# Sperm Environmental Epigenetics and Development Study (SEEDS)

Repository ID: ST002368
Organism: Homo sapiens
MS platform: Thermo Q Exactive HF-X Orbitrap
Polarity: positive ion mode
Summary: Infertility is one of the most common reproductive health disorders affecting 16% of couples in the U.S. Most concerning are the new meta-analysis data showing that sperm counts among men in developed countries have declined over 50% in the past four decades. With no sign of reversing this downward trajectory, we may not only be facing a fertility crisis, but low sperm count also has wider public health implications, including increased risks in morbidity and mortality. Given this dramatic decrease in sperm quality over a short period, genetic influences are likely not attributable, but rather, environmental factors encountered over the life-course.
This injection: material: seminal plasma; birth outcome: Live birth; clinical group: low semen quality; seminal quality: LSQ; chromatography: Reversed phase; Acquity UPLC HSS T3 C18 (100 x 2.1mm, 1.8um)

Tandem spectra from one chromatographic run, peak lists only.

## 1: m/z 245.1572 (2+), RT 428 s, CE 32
{"Mz": [81.0700, 86.0964, 114.1028, 183.9125, 236.1492, 288.1935, 113.0344, 70.0653, 196.1185, 120.0811, 218.8690, 347.2441, 187.1151, 99.0808, 213.9590, 217.9540, 201.9233, 199.9449, 220.8840, 162.1276, 213.1110, 236.6542, 231.9698, 104.1074, 227.1479, 79.0541, 164.9008, 175.1208, 203.9377, 72.0813, 84.9600, 194.1212, 129.0689, 55.0546, 154.0735, 112.0876], "intensity": [999, 984, 825, 514, 503, 413, 368, 367, 349, 277, 268, 264, 263, 231, 213, 203, 198, 186, 161, 141, 123, 120, 119, 114, 109, 107, 104, 96, 93, 90, 89, 87, 80, 79, 78, 77]}

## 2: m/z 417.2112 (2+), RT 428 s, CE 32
{"Mz": [203.1028, 603.3251, 74.0601, 188.0708, 231.0977, 84.0445, 140.0701, 205.0976, 168.0657, 604.3289, 102.0549, 185.0923, 732.3632, 269.1240, 70.0653, 86.0966, 159.0952, 474.2831, 251.1160, 213.0867, 101.0709, 286.1503, 112.0883, 115.0868, 377.6829, 318.1812, 146.0610, 408.2063, 241.0840, 204.1074, 130.0664, 167.0833, 516.2448, 629.3311, 397.1867, 304.1642], "intensity": [999, 883, 848, 528, 465, 421, 376, 242, 235, 225, 204, 201, 194, 169, 163, 153, 147, 128, 126, 122, 114, 111, 111, 105, 92, 73, 73, 71, 66, 65, 63, 61, 60, 59, 56, 51]}

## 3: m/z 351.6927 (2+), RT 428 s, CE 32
{"Mz": [86.0965, 132.1021, 84.0445, 101.0711, 115.0504, 312.1302, 198.0873, 201.0984, 87.0554, 216.0991, 458.1984, 184.0723, 129.0660, 245.1861, 240.0990, 202.0814, 423.1640, 87.1004, 60.0446, 330.1416, 347.1674], "intensity": [999, 438, 184, 100, 81, 78, 74, 67, 61, 60, 59, 49, 43, 41, 40, 39, 39, 37, 37, 36, 35]}

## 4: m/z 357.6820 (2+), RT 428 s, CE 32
{"Mz": [188.0706, 159.0918, 397.1826, 130.0655, 510.2682, 86.0964, 334.6792, 482.2718, 205.0972, 70.0652, 146.0603, 112.0869, 115.0865, 84.0445, 369.1881, 187.0863, 170.0596, 132.0809, 335.1793, 189.0739, 398.1837, 241.0816, 511.2719, 527.2935, 160.0963, 483.2750, 144.0809, 195.0772, 585.3019, 213.0869, 380.1562, 305.6852], "intensity": [999, 606, 544, 286, 254, 250, 246, 238, 223, 209, 207, 188, 153, 142, 105, 101, 91, 83, 80, 73, 71, 59, 53, 48, 46, 45, 43, 35, 35, 34, 33, 33]}

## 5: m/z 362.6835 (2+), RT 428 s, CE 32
{"Mz": [86.0965, 132.1021, 283.1382, 480.1818, 87.0554, 565.2703, 115.0503, 452.1864, 593.2678, 610.3192, 462.1696, 369.1508, 274.1337, 324.1291, 154.0844, 283.6391, 60.0447, 101.0709, 523.2855, 240.5902, 575.2574, 267.1697, 353.6791, 274.6257, 352.1243, 395.2315, 566.2731, 362.6797, 547.2664, 226.5928, 87.1006, 84.0446, 384.1497, 481.1824, 198.0892, 594.2760], "intensity": [999, 413, 216, 196, 190, 187, 186, 180, 127, 106, 67, 64, 63, 60, 59, 56, 55, 53, 49, 48, 48, 45, 44, 44, 44, 43, 40, 40, 40, 39, 39, 37, 35, 33, 32, 32]}

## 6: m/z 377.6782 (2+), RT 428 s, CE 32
{"Mz": [334.6263, 86.0964, 377.6765, 732.3687, 256.5622, 84.0447, 256.0660, 255.5647, 101.0709, 242.5649, 242.0682, 299.1088, 214.0553, 306.2039, 354.0474, 188.0702, 733.3629, 70.0655, 415.1951, 241.0797, 241.5662, 231.0981, 546.2841, 372.1484, 102.0546, 112.0868, 130.0663, 333.6263, 360.2514, 251.1134, 352.0559, 87.0561, 316.0836, 205.0962, 115.0864, 603.3229], "intensity": [999, 836, 757, 487, 475, 436, 415, 412, 333, 324, 247, 230, 217, 203, 192, 178, 171, 164, 153, 151, 144, 135, 134, 132, 128, 123, 111, 110, 108, 103, 99, 91, 86, 85, 82, 82]}

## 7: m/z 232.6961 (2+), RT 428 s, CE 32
{"Mz": [224.1829, 215.1777, 224.6844, 187.1645, 407.3274, 58.0655, 232.6963, 215.6791, 167.1315, 112.1121, 336.2531, 201.1747, 201.0472, 187.6670, 130.1127, 85.0286, 144.1282, 84.0808, 72.0809, 390.3006, 158.1252, 183.9125, 219.0242, 173.0490], "intensity": [999, 333, 249, 223, 137, 125, 115, 94, 81, 81, 77, 58, 49, 49, 46, 46, 46, 45, 40, 36, 34, 34, 32, 30]}

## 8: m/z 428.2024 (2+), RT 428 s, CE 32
{"Mz": [428.2011, 833.4155, 203.1027, 84.0445, 231.0968, 335.1636, 834.4259, 603.3210, 70.0650, 647.3266, 251.1146, 102.0546, 130.0499, 269.1246, 115.0859, 516.2386, 112.0863, 205.0956, 110.0709, 136.0756, 86.0960, 406.1901, 188.0714, 225.1723, 474.2706, 113.0709, 226.1163, 241.0805, 509.2758, 140.0712, 168.0667, 74.0598, 488.2377, 213.0882, 789.4084, 648.3522], "intensity": [999, 177, 100, 87, 82, 62, 62, 59, 58, 57, 54, 53, 47, 40, 38, 38, 35, 33, 33, 32, 31, 31, 30, 25, 25, 24, 23, 22, 22, 21, 20, 19, 18, 18, 16, 16]}

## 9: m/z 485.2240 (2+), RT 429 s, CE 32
{"Mz": [485.2221, 110.0715, 86.0966, 201.1227, 84.0810, 129.1019, 72.0808, 392.1889, 84.0443, 70.0654, 565.6663, 156.0762, 187.1432, 136.0756, 88.0393, 444.2831, 87.0546, 101.0703, 476.7260, 188.0704, 392.6774, 581.7806, 106.0498, 528.0175, 74.0600, 335.6339, 205.0975, 102.0555, 70.0288, 146.6781, 233.6149, 115.8515], "intensity": [999, 492, 242, 218, 173, 170, 166, 153, 135, 128, 125, 90, 79, 70, 70, 44, 43, 42, 40, 33, 32, 31, 30, 30, 30, 29, 27, 26, 25, 23, 23, 23]}

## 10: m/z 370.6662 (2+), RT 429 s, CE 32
{"Mz": [370.6663, 314.1241, 86.0965, 234.5796, 257.5821, 248.5768, 314.6255, 291.1219, 235.0739, 304.1775, 249.0730, 305.1195, 170.5502, 305.6139, 225.5746, 226.0673, 362.1515, 310.0805, 338.0772, 227.0439, 361.6672, 258.0833, 627.2432, 291.6233, 84.0447, 101.0708, 597.2297, 514.1598], "intensity": [999, 947, 457, 310, 277, 255, 227, 151, 138, 82, 80, 80, 70, 64, 59, 51, 51, 48, 42, 39, 39, 38, 37, 36, 35, 33, 31, 29]}

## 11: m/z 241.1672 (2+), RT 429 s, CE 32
{"Mz": [183.9122, 227.0198, 229.0003, 100.0754, 223.1614, 227.9392, 243.0204, 201.9226, 81.0699, 209.1275, 181.1342, 84.0808, 84.0444, 214.1525, 99.0801, 365.2410, 188.1183, 174.1225, 86.0962, 167.1118, 259.0482, 391.2491, 55.0546, 236.1638, 175.0267, 232.1640, 196.9190, 201.1610, 128.0704, 210.9870, 370.9051, 54.0735, 353.2345, 103.4298, 153.1367], "intensity": [999, 545, 529, 353, 349, 337, 307, 293, 282, 280, 245, 217, 213, 200, 197, 176, 142, 141, 135, 133, 129, 102, 102, 97, 94, 92, 85, 84, 79, 74, 74, 67, 66, 65, 65]}

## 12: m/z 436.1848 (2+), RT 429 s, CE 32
{"Mz": [414.1712, 436.1861, 159.0926, 414.6715, 321.1331, 130.0652, 203.1025, 640.3514, 418.2318, 312.1328, 74.0601, 188.0711, 110.0717, 231.0973, 405.6636, 321.6405, 255.5864, 102.0554, 405.1646, 140.0703, 205.0989, 84.0805, 84.0440, 290.1403, 132.0816, 70.0652, 241.5880, 86.0962, 343.1435, 426.7265, 371.0880, 101.0715, 312.6274, 234.5715, 302.8095, 427.1989], "intensity": [999, 672, 384, 336, 296, 239, 202, 178, 170, 116, 115, 114, 111, 84, 81, 75, 72, 72, 68, 67, 63, 60, 59, 59, 53, 50, 49, 43, 43, 41, 41, 40, 39, 39, 38, 38]}

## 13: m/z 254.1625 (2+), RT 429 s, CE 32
{"Mz": [81.0699, 114.1025, 99.0798, 236.1527, 245.1605, 240.9383, 347.2450, 288.1965, 236.6546, 72.0807, 157.0182, 214.1598, 187.1169, 302.8222, 148.8369, 216.0009, 74.1709, 223.1666, 57.5639], "intensity": [999, 853, 588, 471, 391, 389, 353, 272, 208, 177, 174, 171, 158, 146, 141, 134, 126, 123, 116]}

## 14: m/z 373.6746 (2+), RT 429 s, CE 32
{"Mz": [132.1020, 86.0964, 196.1445, 355.2341, 197.1275, 214.1550, 224.1398, 242.1497, 84.0443, 356.2280, 83.0604, 129.0662, 373.6736, 225.1221, 101.0710, 141.0662, 724.3618, 245.1867, 169.1334, 198.1328, 87.1003, 133.1049, 364.6440, 498.1935, 152.1082], "intensity": [999, 895, 752, 619, 587, 397, 332, 226, 156, 147, 145, 132, 125, 112, 92, 90, 88, 55, 50, 46, 36, 36, 35, 33, 32]}

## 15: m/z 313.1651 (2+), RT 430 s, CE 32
{"Mz": [290.1626, 313.1690, 299.0620, 306.2062, 290.6638, 267.1599, 123.0441, 165.0548, 147.0442, 119.0494, 107.0490, 91.0544, 281.0508, 110.0717, 267.6600, 415.2765, 307.2143, 149.0248, 283.0329, 281.1615, 269.1409, 461.2845, 95.0498, 192.1035, 131.0859, 108.0815, 237.1490, 297.0473], "intensity": [999, 790, 421, 349, 336, 318, 308, 255, 194, 177, 147, 126, 117, 106, 88, 57, 56, 50, 48, 47, 40, 38, 35, 32, 31, 31, 31, 30]}

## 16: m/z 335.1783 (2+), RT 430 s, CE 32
{"Mz": [136.0765, 86.0964, 156.0769, 242.5666, 256.5623, 84.0443, 159.0905, 110.0717, 354.0474, 101.0708, 319.1379, 261.0605, 315.1964, 317.1710, 470.2632, 301.1302, 338.0571, 243.0639, 366.0497, 297.1855, 317.6697, 488.2717, 91.0542, 157.1324, 257.0655, 112.0866, 397.1886, 299.2026, 119.0488, 112.1109, 247.5570, 219.0492, 132.1023, 302.1098, 77.2399, 197.1321], "intensity": [999, 886, 764, 593, 566, 483, 419, 405, 362, 358, 317, 281, 260, 255, 210, 182, 170, 167, 163, 157, 143, 131, 122, 121, 120, 117, 115, 107, 102, 100, 99, 99, 99, 96, 96, 87]}

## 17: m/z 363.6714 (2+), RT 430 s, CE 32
{"Mz": [86.0965, 132.1022, 87.0556, 283.6384, 115.0502, 87.1003, 566.2712, 594.2758, 275.1236, 453.1920, 481.1890, 480.1767, 611.3209, 133.1047, 452.1883, 463.1770, 283.1415, 154.0849, 218.5808, 284.1392, 363.6737, 101.0709, 84.0448, 345.6684, 524.2803, 275.6226, 274.6348, 340.6733, 289.1230, 354.6693, 369.1468, 565.2810, 324.1264, 241.0927, 576.2474, 60.0451], "intensity": [999, 381, 211, 201, 169, 153, 145, 125, 109, 107, 106, 84, 83, 80, 67, 56, 55, 50, 49, 48, 45, 43, 42, 42, 41, 40, 39, 38, 38, 37, 37, 36, 36, 36, 34, 33]}

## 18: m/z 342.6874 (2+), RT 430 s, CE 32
{"Mz": [86.0965, 132.1018, 84.0446, 285.6159, 87.0553, 423.1630, 198.0884, 115.0506, 129.0666, 312.1288, 101.0706, 240.0986, 201.0965, 87.0999, 263.6366, 536.2477, 440.1882, 184.0727, 458.2009, 197.1307, 228.1255, 540.2136, 60.0450, 112.1119], "intensity": [999, 214, 128, 67, 57, 54, 53, 52, 51, 50, 46, 42, 40, 38, 38, 38, 36, 35, 34, 33, 32, 32, 31, 31]}

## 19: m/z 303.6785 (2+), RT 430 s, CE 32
{"Mz": [303.6772, 249.1591, 280.6761, 240.1529, 281.1756, 110.0717, 272.1635, 240.6572, 258.6785, 263.1565, 280.1621, 288.9220, 258.1621, 474.7401, 84.0809, 129.9144, 84.9593], "intensity": [999, 869, 734, 552, 425, 396, 388, 269, 210, 185, 180, 145, 140, 135, 127, 122, 113]}

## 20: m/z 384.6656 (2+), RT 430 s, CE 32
{"Mz": [384.6662, 86.0962, 110.0707, 746.3281, 368.4177, 369.6599, 422.1629, 716.3450, 84.0441, 368.9167, 252.0812, 181.1677, 124.3082, 366.1795, 513.6734, 84.0801], "intensity": [999, 207, 196, 167, 130, 121, 118, 115, 106, 98, 80, 78, 73, 73, 70, 68]}

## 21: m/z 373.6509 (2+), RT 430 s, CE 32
{"Mz": [132.1021, 86.0965, 196.1447, 197.1278, 355.2339, 214.1551, 224.1394, 242.1500, 83.0605, 84.0445, 356.2281, 225.1223, 129.0661, 101.0711, 141.0660, 169.1335, 245.1863, 198.1322, 133.1054], "intensity": [999, 762, 699, 559, 542, 371, 314, 213, 135, 131, 128, 118, 117, 87, 86, 53, 48, 42, 39]}

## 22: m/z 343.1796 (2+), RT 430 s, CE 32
{"Mz": [86.0965, 132.1020, 84.0446, 312.1332, 87.1010, 423.1597, 286.1194, 255.1223, 115.0513, 198.0911, 240.1001, 101.0725, 536.2493, 197.1302, 129.0677, 313.1206, 181.0643, 201.0986, 144.0785, 309.1217, 440.1959, 216.1012, 246.1214], "intensity": [999, 311, 157, 76, 73, 65, 62, 59, 59, 57, 56, 52, 51, 50, 43, 39, 37, 36, 34, 33, 32, 30, 30]}

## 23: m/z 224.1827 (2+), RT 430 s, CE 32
{"Mz": [226.0436, 196.1448, 224.1824, 227.0412, 228.0217, 215.1779, 208.0338, 83.0604, 149.9612], "intensity": [999, 220, 165, 132, 88, 87, 76, 73, 33]}

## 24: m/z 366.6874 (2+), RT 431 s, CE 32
{"Mz": [188.0697, 397.1836, 159.0926, 510.2643, 84.0442, 334.6779, 205.0985, 86.0962, 130.0654, 70.0651, 146.0601, 112.0867, 102.0543, 84.0802, 482.2773, 474.2804, 335.1804, 187.0863, 132.0807, 369.1964, 91.4566, 146.2554, 105.1696], "intensity": [999, 624, 611, 434, 369, 364, 324, 321, 318, 225, 164, 158, 142, 136, 135, 123, 116, 111, 109, 108, 96, 93, 92]}

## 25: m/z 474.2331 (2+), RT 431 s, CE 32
{"Mz": [110.0711, 120.0805, 84.0811, 456.2157, 394.2628, 129.1018, 376.2498, 84.0440, 468.5642, 86.0962, 468.9076, 88.0394, 358.2386, 201.1234, 536.2626, 87.0550, 188.0697, 216.0981, 74.0600, 462.8965, 72.0809, 463.2237, 203.1032, 70.0651, 271.1685, 130.0668, 159.0928, 101.0705, 110.4321, 315.1937, 582.6263, 914.4326, 132.0796, 497.7929, 351.4179, 102.0555], "intensity": [999, 902, 851, 789, 708, 634, 582, 563, 394, 320, 319, 317, 300, 297, 286, 267, 234, 224, 208, 206, 205, 200, 194, 193, 185, 184, 176, 170, 159, 156, 151, 147, 147, 147, 145, 141]}

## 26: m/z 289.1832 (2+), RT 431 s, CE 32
{"Mz": [272.6202, 273.1221, 156.0772, 110.0714, 263.6151, 389.1636, 281.6251, 371.1546, 273.6236, 264.1132, 282.1278], "intensity": [999, 277, 261, 201, 144, 140, 110, 106, 78, 40, 33]}

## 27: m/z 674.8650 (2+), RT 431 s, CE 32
{"Mz": [129.1024, 674.8656, 147.0768, 275.1724, 552.2783, 171.1129, 130.0500, 666.3586, 228.1348, 665.3625, 136.0759, 438.2357, 292.1658, 101.0712, 110.0714, 778.4435, 684.3682, 250.1203, 553.2781, 143.1180, 797.4461, 906.5095, 240.0936, 216.0986, 571.2870, 1074.5559, 198.0876, 145.0617, 779.4415, 353.1833, 665.8588, 129.0660, 312.1308, 443.2235, 389.1825, 201.0956], "intensity": [999, 914, 455, 436, 317, 261, 241, 229, 226, 221, 217, 210, 208, 189, 175, 145, 114, 109, 98, 97, 91, 91, 87, 86, 84, 84, 81, 79, 77, 74, 71, 70, 69, 68, 67, 61]}

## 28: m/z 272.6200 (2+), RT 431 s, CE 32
{"Mz": [272.6202, 156.0773, 110.0716, 263.6151, 258.9003, 389.1633, 371.1516, 202.9124, 281.6256, 230.9064, 264.1187, 257.9044, 218.8687, 220.8841, 264.7119, 216.8903, 240.8890, 240.6104, 85.0287, 372.1551, 390.1680, 249.6056, 282.1270, 254.6131, 241.1063, 202.8760, 203.8820, 83.0611, 241.6099, 279.0925, 188.8945, 69.0697, 95.0605, 68.1508, 256.6233, 212.0352], "intensity": [999, 319, 277, 200, 195, 184, 140, 106, 66, 57, 43, 39, 38, 37, 36, 32, 31, 30, 30, 30, 29, 26, 25, 23, 22, 21, 21, 19, 18, 18, 18, 17, 17, 16, 16, 15]}

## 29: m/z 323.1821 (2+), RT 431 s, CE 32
{"Mz": [86.0965, 132.1021, 101.0711, 84.0443, 145.0602, 257.1252, 401.1749, 129.0660, 255.1069, 117.0655, 218.8674, 290.1470, 240.0979, 273.1206, 208.8842, 383.1720, 308.9326, 235.1264, 245.1870, 127.0511, 99.0555, 239.1151, 146.0932, 87.1007, 216.0996, 190.8733, 497.2393, 261.6536], "intensity": [999, 400, 288, 133, 79, 76, 75, 71, 71, 68, 63, 56, 55, 51, 49, 47, 46, 44, 42, 39, 38, 37, 36, 33, 32, 31, 30, 30]}

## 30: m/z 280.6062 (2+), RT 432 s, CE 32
{"Mz": [271.6016, 262.5963, 299.0617, 239.5925, 156.0769, 280.6050, 110.0713, 272.1020, 263.0954, 283.0286, 240.0967, 271.1017, 264.6307, 262.1000, 248.6010, 253.5918, 387.1179, 262.6583, 248.9688, 255.6287, 266.9952, 266.9290, 221.0212, 265.0220, 257.1054, 248.9050, 238.9524, 199.9839, 491.7510, 81.0698, 59.5364, 69.0217, 271.6546, 54.2998, 271.5512, 117.5549], "intensity": [999, 901, 836, 500, 394, 376, 304, 254, 245, 174, 170, 143, 119, 109, 86, 83, 72, 71, 60, 57, 55, 54, 52, 51, 46, 44, 42, 41, 40, 39, 36, 35, 35, 34, 33, 31]}

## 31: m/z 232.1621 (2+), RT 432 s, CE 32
{"Mz": [224.1828, 215.1776, 85.0283, 183.9129, 187.1652, 81.0702, 200.1536, 84.0807, 174.1205, 407.3253, 165.1136, 143.0693, 112.1122, 223.1767, 58.0654, 72.0808, 217.9539, 173.0816, 201.1757, 55.0546, 201.0424, 200.6553, 167.1301, 213.9596, 144.1279, 158.1257, 173.1300, 201.9239, 365.2431, 209.1575, 199.9443, 321.2568, 130.1127, 345.2562, 99.0806, 236.1643], "intensity": [999, 450, 303, 243, 210, 182, 177, 171, 135, 134, 121, 120, 116, 110, 109, 95, 89, 86, 80, 76, 74, 72, 71, 62, 62, 60, 60, 59, 59, 58, 57, 57, 56, 55, 55, 53]}

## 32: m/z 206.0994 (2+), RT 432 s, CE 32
{"Mz": [191.9717, 177.9567, 145.9667, 188.0706, 160.0760, 127.9561, 159.9464, 118.0652, 130.0656, 163.9775, 146.0600, 170.0601, 141.9353, 116.0528, 144.9591, 83.9301, 173.9610, 102.9480, 132.0804, 144.0807, 101.9402, 84.9373, 119.9502, 191.9318, 149.0635, 86.0958], "intensity": [999, 866, 704, 653, 604, 450, 399, 308, 290, 287, 265, 168, 163, 142, 135, 109, 105, 92, 75, 63, 60, 60, 41, 36, 34, 30]}

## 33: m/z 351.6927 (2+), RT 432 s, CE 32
{"Mz": [86.0964, 132.1024, 84.0451, 101.0715, 110.0718, 336.9328, 657.0288, 84.0808, 640.1335, 187.0291, 128.0854, 65.0543], "intensity": [999, 398, 201, 147, 146, 80, 79, 71, 65, 61, 57, 56]}

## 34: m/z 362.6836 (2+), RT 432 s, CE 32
{"Mz": [86.0964, 132.1022, 283.1410, 480.1852, 84.0804, 87.0551, 593.2668, 115.0494, 362.6842, 462.1590, 61.6748, 84.0446, 461.9994, 192.0280], "intensity": [999, 339, 311, 224, 223, 216, 211, 207, 145, 135, 135, 130, 129, 119]}

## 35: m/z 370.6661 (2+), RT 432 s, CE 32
{"Mz": [370.6618, 314.1232, 86.0961, 248.5770, 257.5841, 84.0446, 184.4976, 715.2560, 291.1176, 84.0805, 110.0709, 146.0911, 277.7167, 458.3365, 156.0771, 107.9520], "intensity": [999, 838, 716, 402, 371, 346, 237, 235, 235, 229, 222, 216, 213, 203, 193, 189]}

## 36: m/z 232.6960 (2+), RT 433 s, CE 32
{"Mz": [224.1828, 85.0285, 215.1777, 201.0464, 173.0484, 200.1535, 224.6844, 219.0246, 183.9110, 165.1139, 72.0808, 84.0805, 201.1776, 187.1639, 407.3240, 155.0386, 143.0707, 393.3117, 151.1183, 215.6779, 173.0817, 55.0546, 81.0699, 217.9533, 174.1271, 232.6971, 84.9599, 112.1120, 58.0655, 201.6798, 205.0111, 201.9227, 223.1551, 200.6546, 100.1120, 99.0803], "intensity": [999, 506, 471, 437, 273, 267, 255, 237, 234, 228, 204, 197, 164, 150, 136, 135, 132, 125, 124, 116, 115, 111, 109, 106, 96, 93, 92, 90, 89, 89, 85, 85, 82, 82, 79, 77]}

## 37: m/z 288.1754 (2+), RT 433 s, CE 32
{"Mz": [288.1751, 84.0808, 265.1727, 279.1703, 110.0714, 272.6185, 242.1708, 265.6729, 279.6722, 156.0774, 258.1500, 429.2400, 437.3035, 242.6718, 81.0702, 69.0699, 314.2096, 129.1019, 306.2025, 256.1689, 237.1424, 411.2216, 67.0544, 302.8045, 447.2529, 281.6247, 374.2723, 332.2281, 428.2561, 256.6635, 109.0655, 199.1436, 105.8113, 85.0642, 371.1573, 174.2960], "intensity": [999, 771, 591, 486, 396, 320, 292, 196, 115, 111, 104, 94, 90, 88, 86, 83, 81, 71, 70, 66, 62, 56, 54, 53, 50, 50, 49, 48, 48, 46, 45, 44, 43, 41, 40, 39]}

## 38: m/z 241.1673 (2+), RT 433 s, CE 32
{"Mz": [183.9118, 227.0200, 229.0014, 243.0170, 223.1617, 227.9400, 201.9238, 84.0811, 211.0292, 58.0654, 229.9214, 55.0543, 165.1141, 81.0691, 123.0949, 209.0098, 99.0811, 259.0452, 146.1639], "intensity": [999, 666, 575, 381, 301, 295, 263, 236, 190, 123, 103, 100, 94, 92, 88, 88, 87, 86, 83]}

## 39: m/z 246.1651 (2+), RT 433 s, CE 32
{"Mz": [183.9124, 217.9539, 237.1601, 213.9583, 199.9436, 81.0700, 114.1026, 201.9228, 231.9653, 203.9388, 188.1235, 290.2122, 215.1666, 237.6618, 349.2601, 168.9260, 85.0283, 185.9299, 228.1550, 70.0654, 99.0808, 130.0657, 79.0546, 86.0966, 167.9187, 157.0862, 55.0547, 223.1637, 186.9328, 72.0805, 55.7019, 219.5893, 165.9034, 70.6232, 219.0714, 59.7546], "intensity": [999, 608, 427, 360, 359, 334, 324, 304, 271, 174, 149, 133, 126, 122, 112, 112, 97, 92, 88, 84, 81, 73, 65, 64, 63, 62, 59, 50, 50, 49, 44, 42, 42, 42, 41, 41]}

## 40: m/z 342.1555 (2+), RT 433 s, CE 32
{"Mz": [86.0960, 193.9913, 64.5333, 96.4207, 78.8623, 96.7732, 95.4511], "intensity": [999, 694, 594, 531, 523, 516, 495]}
